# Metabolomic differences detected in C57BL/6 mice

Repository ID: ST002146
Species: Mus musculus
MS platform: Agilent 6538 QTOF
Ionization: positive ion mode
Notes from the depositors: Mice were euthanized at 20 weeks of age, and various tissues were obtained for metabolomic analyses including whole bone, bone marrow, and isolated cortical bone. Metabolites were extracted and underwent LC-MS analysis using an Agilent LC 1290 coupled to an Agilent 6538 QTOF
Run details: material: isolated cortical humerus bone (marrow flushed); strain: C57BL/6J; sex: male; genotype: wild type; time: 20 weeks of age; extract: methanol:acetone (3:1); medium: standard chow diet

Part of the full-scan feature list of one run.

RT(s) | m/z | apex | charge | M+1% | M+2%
247 | 805.885 | 1.1e4 | 1 | 16 | 48
248 | 673.330 | 2.4e5 | 1 | 30 | 14
248 | 657.363 | 1.0e5 | 1 | 33 | 8
248 | 463.970 | 3.0e4 | 1 | 11 | 16
248 | 340.176 | 2.1e4 | 2 | 42 | -
252 | 648.343 | 1.0e4 | 2 | 53 | -
253 | 640.354 | 1.3e4 | 2 | 60 | -
258 | 120.101 | 5.2e4 | - | - | -
259 | 163.975 | 1.6e4 | - | - | -
259 | 203.929 | 1.6e4 | - | - | -
259 | 137.110 | 1.1e4 | - | - | -
259 | 481.940 | 1.0e4 | - | - | -
262 | 105.951 | 3.5e4 | - | - | -
263 | 717.363 | 1.2e5 | 1 | 36 | 16
263 | 701.385 | 5.1e4 | 1 | 35 | -
263 | 362.189 | 3.8e4 | 1 | 11 | -
263 | 362.685 | 1.3e4 | 2 | 30 | -
263 | 400.939 | 1.1e4 | - | - | -
264 | 201.928 | 7.8e4 | - | - | -
264 | 370.175 | 1.3e4 | 2 | 39 | -
266 | 103.952 | 7.2e4 | - | - | -
268 | 321.928 | 1.0e4 | - | - | -
270 | 136.110 | 5.2e4 | - | - | -
271 | 337.902 | 9.9e3 | - | - | -
275 | 167.152 | 2.9e4 | 1 | 13 | -
277 | 102.127 | 3.4e5 | - | - | -
277 | 384.196 | 1.6e4 | 2 | 42 | -
277 | 692.369 | 1.0e4 | 2 | 62 | -
278 | 132.075 | 1.6e5 | 1 | 6 | -
278 | 761.388 | 7.8e4 | 1 | 36 | 16
278 | 250.196 | 4.8e4 | 1 | 14 | -
278 | 188.065 | 2.0e4 | - | - | -
278 | 400.174 | 1.8e4 | 2 | 37 | -
278 | 745.408 | 1.8e4 | 1 | 42 | -
279 | 120.078 | 4.5e5 | 1 | 10 | -
279 | 103.053 | 7.6e4 | - | - | -
279 | 166.083 | 3.0e4 | - | - | -
279 | 294.221 | 2.1e4 | 1 | 17 | -
279 | 107.045 | 2.0e4 | - | - | -
279 | 226.022 | 1.8e4 | - | - | -
279 | 288.174 | 1.8e4 | - | - | -
279 | 266.193 | 1.6e4 | - | - | -
279 | 131.046 | 1.4e4 | - | - | -
279 | 304.147 | 1.2e4 | 1 | 22 | -
279 | 222.164 | 1.1e4 | - | - | -
281 | 192.121 | 7.8e4 | - | - | -
281 | 332.198 | 4.5e4 | 1 | 17 | -
281 | 310.218 | 2.1e4 | 1 | 17 | -
281 | 182.075 | 1.6e4 | - | - | -
281 | 147.041 | 1.3e4 | - | - | -
281 | 231.164 | 1.0e4 | - | - | -
282 | 176.159 | 7.5e4 | 1 | 11 | -
282 | 165.050 | 3.7e4 | - | - | -
282 | 242.012 | 2.6e4 | - | - | -
282 | 348.176 | 2.2e4 | 1 | 24 | 12
282 | 119.048 | 2.2e4 | - | - | -
282 | 257.990 | 1.5e4 | - | - | -
283 | 392.199 | 4.4e4 | 1 | 17 | 9
283 | 133.028 | 1.2e4 | - | - | -
283 | 354.244 | 1.1e4 | 1 | 25 | -
288 | 112.895 | 2.5e4 | - | - | -
288 | 114.891 | 1.6e4 | - | - | -
288 | 436.224 | 1.5e4 | 1 | 22 | -
288 | 258.896 | 1.3e4 | - | - | -
288 | 509.080 | 1.3e4 | - | - | -
289 | 136.110 | 4.7e4 | - | - | -
289 | 122.923 | 3.4e4 | - | - | -
289 | 274.870 | 1.7e4 | - | - | -
290 | 473.140 | 2.0e4 | 1 | 24 | -
290 | 527.072 | 1.3e4 | 1 | 18 | -
292 | 422.189 | 3.3e4 | 2 | 42 | -
292 | 414.202 | 2.3e4 | 1 | 22 | -
292 | 489.113 | 2.2e4 | 1 | 22 | -
292 | 511.098 | 1.9e4 | 1 | 28 | 13
292 | 141.134 | 1.4e4 | - | - | -
292 | 451.160 | 1.1e4 | - | - | -
293 | 104.104 | 2.1e6 | 1 | 5 | -
293 | 805.411 | 4.3e4 | 1 | 37 | 18
293 | 139.121 | 2.9e4 | 1 | 11 | -
293 | 250.196 | 1.9e4 | - | - | -
293 | 206.170 | 1.9e4 | - | - | -
294 | 162.109 | 1.9e5 | 1 | 9 | -
294 | 188.065 | 6.1e4 | - | - | -
294 | 361.031 | 2.8e4 | - | - | -
294 | 200.064 | 2.3e4 | - | - | -
294 | 146.056 | 1.4e4 | - | - | -
294 | 582.252 | 1.4e4 | 1 | 26 | -
294 | 267.107 | 1.4e4 | - | - | -
296 | 192.121 | 3.5e5 | - | - | -
296 | 345.061 | 3.5e4 | 1 | 10 | 10
296 | 193.120 | 3.2e4 | - | - | -
296 | 323.077 | 2.6e4 | - | - | -
296 | 294.221 | 2.2e4 | - | - | -
296 | 231.164 | 2.1e4 | 1 | 16 | -
296 | 184.089 | 1.6e4 | - | - | -
296 | 222.164 | 1.4e4 | - | - | -
296 | 454.150 | 1.2e4 | 1 | 14 | -
297 | 170.028 | 1.6e5 | 1 | 6 | 6
297 | 332.198 | 1.5e5 | 1 | 15 | 3
297 | 176.035 | 6.7e4 | - | - | -
297 | 307.108 | 4.5e4 | 1 | 14 | -
297 | 263.143 | 3.1e4 | - | - | -
297 | 329.087 | 2.4e4 | 1 | 13 | -
297 | 438.173 | 1.9e4 | 1 | 19 | -
297 | 115.048 | 1.8e4 | - | - | -
297 | 348.169 | 1.8e4 | 1 | 22 | -
297 | 416.193 | 1.2e4 | - | - | -
297 | 304.147 | 1.0e4 | - | - | -
298 | 154.056 | 2.3e5 | 1 | 6 | -
298 | 285.124 | 7.0e4 | 1 | 11 | -
298 | 114.062 | 6.8e4 | - | - | -
298 | 288.174 | 2.3e4 | - | - | -
300 | 132.075 | 2.4e6 | 1 | 5 | -
300 | 208.112 | 1.7e5 | 1 | 11 | -
300 | 190.102 | 1.6e4 | - | - | -
300 | 392.199 | 1.4e4 | - | - | -
300 | 378.200 | 1.1e4 | - | - | -
301 | 120.078 | 9.9e5 | 1 | 9 | -
301 | 103.053 | 1.8e5 | - | - | -
301 | 203.135 | 8.6e4 | 1 | 11 | -
301 | 166.083 | 6.0e4 | - | - | -
301 | 107.045 | 4.8e4 | - | - | -
301 | 376.187 | 4.5e4 | 1 | 19 | -
301 | 266.193 | 3.2e4 | - | - | -
301 | 131.046 | 2.9e4 | - | - | -
301 | 105.043 | 1.9e4 | - | - | -
301 | 387.277 | 1.7e4 | - | - | -
303 | 136.074 | 2.7e5 | 1 | 10 | -
303 | 123.042 | 1.3e5 | - | - | -
303 | 165.050 | 1.1e5 | - | - | -
303 | 310.218 | 7.1e4 | 1 | 16 | -
303 | 119.048 | 6.3e4 | - | - | -
303 | 182.075 | 4.5e4 | 1 | 11 | -
303 | 147.041 | 3.8e4 | - | - | -
303 | 118.082 | 3.2e4 | - | - | -
303 | 241.152 | 2.8e4 | - | - | -
304 | 148.038 | 1.0e5 | - | - | -
304 | 176.159 | 8.2e4 | 1 | 10 | -
304 | 354.244 | 5.4e4 | 1 | 17 | -
304 | 150.055 | 1.4e4 | - | - | -
304 | 291.151 | 1.2e4 | - | - | -
305 | 172.130 | 5.9e4 | - | - | -
305 | 356.223 | 1.8e4 | - | - | -
305 | 204.093 | 1.8e4 | - | - | -
305 | 129.098 | 1.7e4 | - | - | -
305 | 233.146 | 1.0e4 | - | - | -
307 | 100.109 | 1.1e5 | 1 | 7 | -
307 | 398.270 | 3.1e4 | 1 | 25 | -
307 | 103.952 | 2.7e4 | - | - | -
307 | 436.209 | 2.3e4 | 2 | 38 | -
307 | 849.434 | 1.7e4 | 1 | 46 | 27
307 | 585.369 | 1.1e4 | 1 | 47 | -
308 | 365.293 | 8.7e4 | 1 | 20 | -
308 | 130.048 | 3.3e4 | 1 | 14 | -
308 | 230.155 | 2.5e4 | - | - | -
308 | 214.003 | 2.5e4 | - | - | -
308 | 833.464 | 2.1e4 | 1 | 49 | 17
308 | 174.143 | 2.0e4 | - | - | -
308 | 442.295 | 1.9e4 | 1 | 25 | -
308 | 317.153 | 1.8e4 | 1 | 25 | -
308 | 188.069 | 1.4e4 | - | - | -
308 | 229.976 | 1.3e4 | - | - | -
308 | 485.351 | 1.3e4 | - | - | -
308 | 347.287 | 1.0e4 | - | - | -
309 | 229.149 | 2.1e5 | - | - | -
309 | 428.227 | 2.8e4 | 2 | 39 | -
309 | 128.140 | 1.1e4 | - | - | -
309 | 173.199 | 1.0e4 | - | - | -
311 | 288.068 | 1.9e4 | 1 | 15 | -
311 | 288.197 | 1.9e4 | 1 | 17 | -
311 | 684.440 | 1.2e4 | 1 | 53 | -
311 | 126.019 | 1.0e4 | - | - | -
312 | 164.028 | 1.5e4 | - | - | -
313 | 123.088 | 1.6e5 | - | - | -
313 | 357.209 | 6.5e4 | 1 | 19 | -
313 | 144.045 | 2.4e4 | - | - | -
313 | 136.110 | 2.1e4 | - | - | -
313 | 274.185 | 1.6e4 | - | - | -
313 | 179.997 | 1.0e4 | - | - | -
315 | 310.052 | 9.9e3 | - | - | -
316 | 138.101 | 8.4e4 | 1 | 9 | -
318 | 124.082 | 1.1e6 | 1 | 8 | -
318 | 152.115 | 1.1e4 | - | - | -
320 | 116.069 | 2.3e5 | 1 | 7 | -
320 | 160.031 | 2.0e4 | 1 | 9 | -
320 | 337.078 | 1.4e4 | - | - | -
322 | 877.485 | 2.0e4 | 1 | 40 | 16
322 | 296.044 | 1.8e4 | - | - | -
322 | 397.250 | 1.1e4 | 1 | 27 | -
322 | 321.105 | 1.1e4 | - | - | -
323 | 450.237 | 4.8e4 | 2 | 39 | -
323 | 132.099 | 2.3e4 | 1 | 8 | -
323 | 458.228 | 1.3e4 | 2 | 49 | -
324 | 158.114 | 7.0e4 | 1 | 11 | -
324 | 299.121 | 3.0e4 | 1 | 13 | -
326 | 194.112 | 5.6e4 | 1 | 13 | -
326 | 357.241 | 1.8e4 | 1 | 19 | -
326 | 207.010 | 1.6e4 | - | - | -
328 | 130.048 | 7.9e4 | 1 | 7 | -
330 | 135.923 | 1.5e4 | - | - | -
